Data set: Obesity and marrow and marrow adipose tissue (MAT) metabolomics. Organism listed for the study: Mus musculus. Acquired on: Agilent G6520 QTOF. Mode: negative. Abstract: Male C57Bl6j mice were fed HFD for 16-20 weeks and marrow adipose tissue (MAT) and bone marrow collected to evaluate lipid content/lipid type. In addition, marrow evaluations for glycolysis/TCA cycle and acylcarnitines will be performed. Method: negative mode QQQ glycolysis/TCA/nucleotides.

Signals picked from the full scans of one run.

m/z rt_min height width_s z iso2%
515.282 11.04 9.5e2 24 - -
513.290 11.04 9.3e2 26 - -
132.919 11.07 1.0e3 25 - -
472.250 11.07 8.0e2 15 - -
266.805 11.12 8.4e2 48 - -
489.280 11.14 1.4e3 44 1 -
270.799 11.14 9.2e2 32 - -
346.094 11.14 7.7e2 51 - -
257.929 11.17 9.1e2 21 - -
276.050 11.19 1.2e3 12 - -
488.272 11.19 8.9e2 9 - -
402.998 11.20 1.2e3 46 - -
250.981 11.20 1.2e3 37 - -
311.910 11.22 7.9e2 6 - -
366.888 11.24 1.6e3 147 - -
331.100 11.24 1.1e3 20 - -
531.286 11.24 7.9e2 33 - -
232.995 11.25 2.2e3 13 - -
304.064 11.25 1.2e3 98 - -
198.953 11.29 8.4e2 9 - -
270.899 11.32 9.7e2 11 - -
256.854 11.32 8.4e2 30 - -
171.138 11.34 7.8e2 21 - -
326.022 11.35 1.3e3 49 - -
268.802 11.35 1.1e3 35 - -
193.054 11.35 9.4e2 52 - -
272.888 11.35 8.4e2 20 - -
330.922 11.37 9.6e2 24 - -
488.270 11.37 9.3e2 10 - -
270.904 11.38 1.1e3 14 - -
388.977 11.40 7.9e2 6 - -
341.032 11.42 1.1e3 13 - -
250.980 11.43 1.5e3 13 - -
470.261 11.43 1.4e3 12 - -
390.132 11.43 9.2e2 8 - -
280.983 11.43 8.1e2 12 - -
281.252 11.47 8.0e2 6 - -
263.060 11.48 1.0e3 29 - -
311.907 11.53 9.0e2 53 - -
356.996 11.53 8.4e2 10 - -
263.055 11.55 9.6e2 27 - -
180.992 11.58 8.3e2 7 - -
193.057 11.58 8.2e2 7 - -
488.281 11.62 1.1e3 6 - -
270.901 11.63 9.5e2 12 - -
517.282 11.63 8.3e2 8 - -
275.108 11.63 8.0e2 10 - -
209.065 11.63 7.7e2 50 - -
119.020 11.65 9.8e2 13 - -
531.285 11.65 9.0e2 23 - -
241.219 11.65 8.6e2 67 - -
198.956 11.67 1.0e3 34 - -
257.927 11.67 9.9e2 24 - -
330.086 11.67 9.0e2 25 - -
370.871 11.67 8.7e2 48 - -
132.870 11.68 8.1e2 15 - -
293.892 11.70 7.9e2 9 - -
253.014 11.72 1.2e3 12 - -
208.073 11.72 9.4e2 123 - -
257.932 11.72 8.2e2 16 - -
326.025 11.73 1.5e3 33 - -
230.988 11.73 1.2e3 51 - -
444.241 11.75 9.5e2 40 - -
290.072 11.75 8.5e2 38 - -
380.979 11.75 7.9e2 18 - -
529.293 11.78 1.2e3 23 - -
390.128 11.78 8.6e2 29 - -
341.036 11.80 1.5e3 43 - -
402.999 11.80 1.3e3 86 1 -
486.253 11.80 1.2e3 85 - -
257.929 11.80 8.1e2 17 - -
348.879 11.83 8.5e2 37 - -
250.039 11.85 1.1e3 16 - -
330.087 11.85 9.4e2 57 - -
180.995 11.87 8.0e2 30 - -
316.065 11.88 2.2e3 108 - -
623.317 11.90 1.0e3 10 - -
253.021 11.93 1.4e3 15 - -
227.203 11.97 9.0e2 97 - -
230.987 11.97 8.7e2 22 - -
272.886 11.97 8.0e2 27 - -
530.298 11.98 8.3e2 10 - -
314.908 12.00 1.1e3 57 - -
623.322 12.01 1.1e3 114 1 -
250.045 12.01 1.0e3 13 - -
348.875 12.01 8.3e2 29 - -
326.023 12.03 1.5e3 19 - -
502.259 12.03 1.4e3 48 - -
153.869 12.03 1.2e3 150 - -
444.246 12.03 1.1e3 6 - -
517.278 12.03 1.0e3 31 - -
250.983 12.05 2.0e3 40 - -
389.122 12.05 1.5e3 91 - -
471.260 12.05 1.1e3 86 - -
622.325 12.06 1.2e3 106 - -
543.292 12.08 9.5e2 19 - -
697.352 12.08 8.3e2 51 - -
347.090 12.10 2.1e3 118 - -
340.039 12.10 8.2e2 65 - -
531.293 12.11 1.0e3 31 1 -
586.347 12.11 8.1e2 90 - -
318.070 12.13 1.0e3 34 - -
530.303 12.13 8.4e2 37 - -
504.282 12.13 7.8e2 24 - -
256.238 12.15 1.9e3 146 - -
433.295 12.15 1.0e3 43 - -
155.866 12.15 9.6e2 78 - -
446.238 12.15 8.3e2 39 - -
177.041 12.16 9.8e2 24 - -
473.258 12.16 9.3e2 19 - -
313.909 12.16 7.9e2 57 - -
257.932 12.16 7.7e2 9 - -
331.105 12.18 2.2e3 72 - -
270.903 12.20 1.2e3 51 - -
119.019 12.20 1.1e3 14 - -
257.927 12.20 8.5e2 15 - -
248.046 12.23 2.3e3 95 - -
289.911 12.25 1.2e3 80 - -
474.243 12.25 1.0e3 18 - -
372.137 12.25 8.8e2 59 - -
421.226 12.25 8.5e2 42 - -
180.991 12.25 8.2e2 54 - -
358.159 12.26 1.0e3 40 - -
530.305 12.26 9.9e2 9 - -
527.280 12.26 9.4e2 45 - -
504.275 12.26 8.2e2 19 - -
288.069 12.30 1.8e3 116 - -
195.035 12.30 1.1e3 19 - -
380.978 12.30 9.4e2 43 - -
172.841 12.30 8.4e2 50 - -
209.067 12.30 8.0e2 36 - -
234.998 12.30 7.7e2 6 - -
304.065 12.31 1.6e3 106 - -
211.933 12.31 1.1e3 85 - -
329.095 12.33 1.8e3 120 - -
330.922 12.33 1.3e3 25 - -
473.262 12.33 1.1e3 18 - -
505.277 12.33 8.6e2 35 - -
433.293 12.33 8.5e2 10 - -
699.356 12.33 7.7e2 53 - -
356.997 12.35 1.2e3 73 - -
396.868 12.36 9.8e2 30 - -
318.066 12.36 9.2e2 6 - -
390.132 12.38 1.1e3 71 - -
462.263 12.38 8.2e2 27 - -
374.149 12.38 7.9e2 10 - -
444.242 12.40 1.4e3 47 - -
367.066 12.40 1.1e3 98 - -
257.930 12.40 9.9e2 12 - -
177.039 12.40 7.9e2 8 - -
346.095 12.41 1.2e3 96 - -
360.143 12.41 9.2e2 32 - -
289.095 12.41 8.2e2 10 - -
545.293 12.41 8.2e2 46 - -
663.349 12.43 1.2e3 55 - -
433.296 12.43 1.1e3 16 - -
250.042 12.45 1.1e3 10 - -
697.353 12.45 1.0e3 63 - -
530.310 12.45 8.7e2 6 - -
250.036 12.46 1.1e3 14 - -
531.293 12.46 1.1e3 36 - -
136.935 12.46 9.1e2 33 - -
474.245 12.46 8.6e2 15 - -
330.980 12.48 8.6e2 6 - -
415.179 12.53 9.2e2 13 - -
458.222 12.53 8.1e2 30 - -
499.276 12.53 8.0e2 10 - -
257.819 12.53 8.0e2 15 - -
472.251 12.56 1.9e3 84 - -
290.908 12.56 1.5e3 115 - -
502.257 12.56 1.4e3 38 - -
516.278 12.56 7.8e2 53 - -
250.982 12.58 2.0e3 46 - -
486.254 12.58 1.6e3 77 - -
445.230 12.58 1.0e3 34 - -
527.280 12.58 9.3e2 12 - -
119.022 12.58 8.5e2 15 - -
514.289 12.58 8.1e2 37 - -
374.141 12.58 8.0e2 29 - -
312.909 12.60 2.4e3 129 - -
529.292 12.60 1.9e3 82 - -
517.278 12.60 1.3e3 25 - -
212.931 12.60 1.2e3 41 - -
290.071 12.60 8.3e2 33 - -
177.042 12.60 7.9e2 17 - -
281.250 12.61 1.0e3 110 - -
272.887 12.61 1.0e3 38 - -
661.372 12.61 8.4e2 79 - -
317.096 12.63 1.6e3 87 - -
195.035 12.66 9.0e2 40 - -
290.076 12.66 7.7e2 11 - -
257.930 12.68 8.9e2 20 - -
209.064 12.68 8.5e2 28 - -
241.219 12.69 7.9e2 27 - -
276.052 12.71 2.1e3 120 - -
389.123 12.71 1.7e3 37 - -
250.036 12.71 1.1e3 13 - -
257.926 12.71 1.1e3 13 - -
460.232 12.71 8.5e2 56 - -
490.277 12.71 8.4e2 18 - -
